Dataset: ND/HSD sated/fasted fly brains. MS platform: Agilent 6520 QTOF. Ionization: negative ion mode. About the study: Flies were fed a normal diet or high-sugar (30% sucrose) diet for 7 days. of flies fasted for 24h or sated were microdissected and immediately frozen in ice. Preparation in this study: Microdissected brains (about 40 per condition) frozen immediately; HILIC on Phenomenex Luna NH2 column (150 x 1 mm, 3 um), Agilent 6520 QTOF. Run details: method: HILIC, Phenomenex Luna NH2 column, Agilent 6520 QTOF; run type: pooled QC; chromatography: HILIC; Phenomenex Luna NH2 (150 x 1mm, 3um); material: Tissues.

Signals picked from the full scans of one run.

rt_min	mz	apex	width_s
31.40	194.937	1.9e3	10
31.40	520.846	7.3e2	48
31.41	253.021	9.4e2	13
31.41	723.976	8.0e2	6
31.43	536.806	1.2e3	102
31.45	435.083	1.7e3	18
31.45	247.053	1.1e3	13
31.45	294.888	1.0e3	36
31.46	458.833	9.3e2	13
31.46	1042.040	7.4e2	11
31.48	710.471	1.2e3	18
31.48	997.015	1.2e3	94
31.50	285.047	1.0e3	55
31.50	233.048	1.0e3	19
31.50	265.150	8.3e2	23
31.53	364.889	8.2e2	76
31.55	254.907	8.4e2	59
31.56	259.921	9.5e2	38
31.56	129.093	7.1e2	32
31.58	285.099	1.4e3	25
31.58	235.181	8.6e2	98
31.58	580.812	7.6e2	16
31.60	983.997	1.1e3	37
31.60	710.973	8.8e2	65
31.60	165.018	7.5e2	11
31.61	294.892	9.6e2	17
31.61	415.874	7.8e2	26
31.65	199.167	6.9e2	9
31.68	283.262	9.8e2	18
31.68	247.053	8.5e2	7
31.68	577.819	7.6e2	26
31.73	214.911	9.4e2	7
31.76	285.045	1.3e3	23
31.76	121.030	1.3e3	38
31.76	293.894	8.8e2	12
31.76	138.938	7.4e2	77
31.78	227.202	8.6e2	13
31.78	152.934	7.0e2	10
31.80	177.042	9.2e2	39
31.80	311.905	8.3e2	28
31.81	247.048	1.0e3	15
31.81	710.475	8.2e2	7
31.81	519.850	7.4e2	66
31.83	192.903	1.3e3	85
31.83	285.049	9.1e2	7
31.88	552.819	1.0e3	25
31.88	212.912	8.3e2	20
31.91	318.890	8.4e2	22
31.93	517.851	8.4e2	64
31.96	247.050	9.6e2	15
31.98	265.147	9.3e2	71
32.01	196.904	8.7e2	29
32.03	458.829	8.8e2	76
32.08	233.045	1.0e3	46
32.08	416.872	7.0e2	41
32.08	439.876	6.9e2	26
32.10	285.099	1.4e3	89
32.11	177.043	8.1e2	19
32.15	259.921	9.5e2	13
32.16	710.472	8.0e2	46
32.16	120.039	7.4e2	20
32.18	171.139	1.1e3	86
32.18	533.812	7.4e2	19
32.20	270.881	1.8e3	191
32.21	435.086	9.1e2	22
32.23	186.974	1.0e3	52
32.23	214.913	8.1e2	39
32.25	417.075	8.8e2	27
32.25	314.903	6.7e2	6
32.26	208.070	1.6e3	77
32.26	710.968	1.1e3	6
32.28	247.045	9.7e2	8
32.30	477.839	7.2e2	23
32.31	293.889	8.2e2	12
32.38	318.886	9.1e2	16
32.40	287.913	8.4e2	46
32.40	214.915	7.5e2	8
32.41	552.813	6.7e2	7
32.43	435.080	9.6e2	10
32.43	984.004	8.2e2	7
32.43	415.870	7.0e2	12
32.45	430.837	7.5e2	16
32.48	194.939	1.6e3	77
32.48	114.924	7.5e2	10
32.48	120.037	7.3e2	8
32.50	364.887	8.0e2	8
32.53	193.054	1.2e3	75
32.55	177.041	8.7e2	56
32.56	227.201	7.4e2	122
32.56	209.067	6.8e2	45
32.58	233.044	9.3e2	16
32.60	356.994	1.1e3	50
32.61	535.814	9.6e2	12
32.61	254.905	7.9e2	17
32.63	199.168	7.8e2	19
32.65	1015.984	1.2e3	26
32.65	235.180	1.0e3	33
32.65	196.903	8.3e2	7
32.65	330.909	7.7e2	10
32.70	311.907	6.7e2	43
